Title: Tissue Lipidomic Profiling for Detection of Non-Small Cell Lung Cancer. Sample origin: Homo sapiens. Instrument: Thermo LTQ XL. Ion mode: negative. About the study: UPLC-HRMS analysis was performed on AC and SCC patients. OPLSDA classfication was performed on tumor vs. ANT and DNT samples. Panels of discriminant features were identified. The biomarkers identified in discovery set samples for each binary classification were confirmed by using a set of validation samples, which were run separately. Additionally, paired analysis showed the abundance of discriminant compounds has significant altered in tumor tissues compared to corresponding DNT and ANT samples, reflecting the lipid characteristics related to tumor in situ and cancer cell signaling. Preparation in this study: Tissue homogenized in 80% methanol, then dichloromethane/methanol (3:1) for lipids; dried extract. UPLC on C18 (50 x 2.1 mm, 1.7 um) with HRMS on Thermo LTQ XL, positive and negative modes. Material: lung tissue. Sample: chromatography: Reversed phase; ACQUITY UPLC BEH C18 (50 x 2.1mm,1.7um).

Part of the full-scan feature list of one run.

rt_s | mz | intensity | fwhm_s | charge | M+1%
93 | 303.2331 | 2.4e7 | 8 | 1 | 23
93 | 181.0709 | 1.5e7 | 12 | 1 | 7
93 | 133.0130 | 6.6e6 | 14 | 1 | 4
93 | 450.2992 | 4.9e6 | 10 | 1 | 24
93 | 341.1260 | 3.3e6 | 16 | 1 | 13
93 | 327.2332 | 3.1e6 | 12 | - | -
93 | 265.1479 | 1.5e6 | 16 | 1 | 11
93 | 249.0786 | 1.4e6 | 22 | - | -
93 | 271.2279 | 1.4e6 | 23 | 1 | 18
93 | 278.0929 | 1.1e6 | 22 | - | -
93 | 349.2419 | 1.1e6 | 10 | - | -
93 | 340.1298 | 8.4e5 | 14 | - | -
93 | 115.0023 | 7.3e5 | 15 | - | -
93 | 447.2966 | 7.2e5 | 10 | 1 | 33
93 | 419.2570 | 7.2e5 | 8 | - | -
93 | 163.0602 | 6.9e5 | 15 | - | -
93 | 297.2435 | 6.9e5 | 14 | 1 | 22
93 | 227.0769 | 6.7e5 | 12 | - | -
93 | 369.3012 | 6.4e5 | 8 | - | -
93 | 473.3115 | 6.0e5 | 12 | 1 | 31
93 | 301.2174 | 6.0e5 | 12 | - | -
95 | 371.1367 | 1.1e7 | 19 | 1 | 14
95 | 217.0480 | 7.7e6 | 16 | 1 | 7
95 | 279.0893 | 4.7e6 | 22 | 1 | 9
95 | 370.1404 | 3.2e6 | 19 | - | -
95 | 329.2488 | 2.6e6 | 8 | 1 | 28
95 | 339.2001 | 1.9e6 | 14 | 1 | 22
95 | 128.0089 | 1.6e6 | 14 | - | -
95 | 325.1845 | 1.6e6 | 16 | 1 | 19
95 | 662.3893 | 1.2e6 | 8 | 1 | 39
95 | 311.1689 | 9.3e5 | 14 | 1 | 26
95 | 242.1759 | 9.1e5 | 16 | 1 | 19
95 | 231.9313 | 8.6e5 | 21 | - | -
95 | 129.0181 | 8.1e5 | 36 | - | -
95 | 328.2318 | 6.3e5 | 15 | 1 | 27
97 | 480.3101 | 7.0e7 | 10 | 1 | 26
97 | 342.2474 | 1.1e7 | 8 | 1 | 20
97 | 434.2947 | 3.6e6 | 8 | 1 | 22
97 | 519.3346 | 2.5e6 | 9 | 1 | 25
97 | 822.4266 | 1.7e6 | 10 | 1 | 42
97 | 293.1757 | 1.5e6 | 17 | 1 | 17
97 | 506.3251 | 1.2e6 | 9 | 1 | 30
97 | 285.2435 | 9.9e5 | 10 | - | -
97 | 313.2387 | 8.9e5 | 11 | 1 | 18
97 | 158.9744 | 7.4e5 | 18 | - | -
97 | 115.9194 | 7.0e5 | 16 | - | -
99 | 667.5338 | 9.9e6 | 7 | 1 | 41
99 | 126.9038 | 5.9e6 | 20 | - | -
99 | 427.2871 | 3.2e6 | 9 | 1 | 25
99 | 666.5372 | 2.3e6 | 7 | - | -
99 | 368.2630 | 1.2e6 | 9 | 1 | 23
99 | 426.2911 | 9.1e5 | 12 | - | -
99 | 244.0673 | 7.7e5 | 24 | - | -
99 | 471.2770 | 7.3e5 | 9 | - | -
99 | 537.4162 | 6.2e5 | 17 | 1 | 33
99 | 461.2845 | 6.1e5 | 5 | - | -
99 | 429.2665 | 6.0e5 | 14 | - | -
101 | 355.3220 | 7.4e5 | 7 | - | -
102 | 435.2875 | 6.1e5 | 7 | - | -
107 | 224.8031 | 1.3e6 | 114 | - | -
107 | 226.8009 | 9.1e5 | 122 | - | -
107 | 437.3040 | 6.2e5 | 8 | - | -
108 | 554.3832 | 7.3e5 | 10 | 1 | 32
111 | 464.3150 | 1.7e7 | 12 | 1 | 25
116 | 466.3313 | 2.3e6 | 8 | 1 | 29
126 | 174.9552 | 7.1e5 | 209 | - | -
129 | 491.3203 | 7.8e5 | 10 | 1 | 30
129 | 507.3150 | 7.5e5 | 9 | 1 | 28
130 | 112.9843 | 1.1e7 | 16 | - | -
130 | 279.0893 | 2.2e6 | 19 | 1 | 12
130 | 339.2001 | 6.4e5 | 13 | 1 | 21
130 | 293.1756 | 6.2e5 | 14 | 1 | 20
130 | 331.2646 | 6.2e5 | 9 | 1 | 25
132 | 126.9038 | 5.0e6 | 18 | - | -
132 | 217.0480 | 4.3e6 | 10 | 1 | 7
132 | 244.0673 | 8.7e5 | 15 | - | -
132 | 249.0786 | 7.0e5 | 18 | 1 | 13
132 | 278.0929 | 6.0e5 | 18 | 1 | 9
136 | 488.3419 | 7.0e5 | 9 | 1 | 31
138 | 465.3046 | 4.8e6 | 11 | 1 | 28
144 | 455.3186 | 9.1e5 | 8 | 1 | 28
144 | 723.5965 | 7.3e5 | 7 | 1 | 49
149 | 112.9843 | 1.1e7 | 18 | - | -
154 | 495.3154 | 1.3e6 | 11 | 1 | 33
164 | 492.3462 | 6.8e5 | 14 | 1 | 31
168 | 509.3307 | 1.9e6 | 11 | 1 | 32
169 | 112.9842 | 1.0e7 | 20 | - | -
171 | 591.3909 | 1.4e6 | 11 | 1 | 35
174 | 443.2477 | 8.4e5 | 11 | 1 | 31
186 | 112.9842 | 9.8e6 | 9 | - | -
186 | 915.6004 | 1.3e6 | 10 | 1 | 55
186 | 961.6060 | 1.0e6 | 11 | 1 | 62
186 | 248.9603 | 9.0e5 | 8 | 1 | 5
191 | 341.1259 | 1.2e6 | 16 | 1 | 14
191 | 244.0673 | 6.2e5 | 12 | - | -
192 | 126.9038 | 4.4e6 | 12 | - | -
192 | 217.0480 | 2.7e6 | 10 | 1 | 7
192 | 279.0893 | 1.5e6 | 12 | 1 | 10
192 | 170.8323 | 1.2e6 | 12 | 1 | 8
192 | 168.8353 | 8.3e5 | 13 | - | -
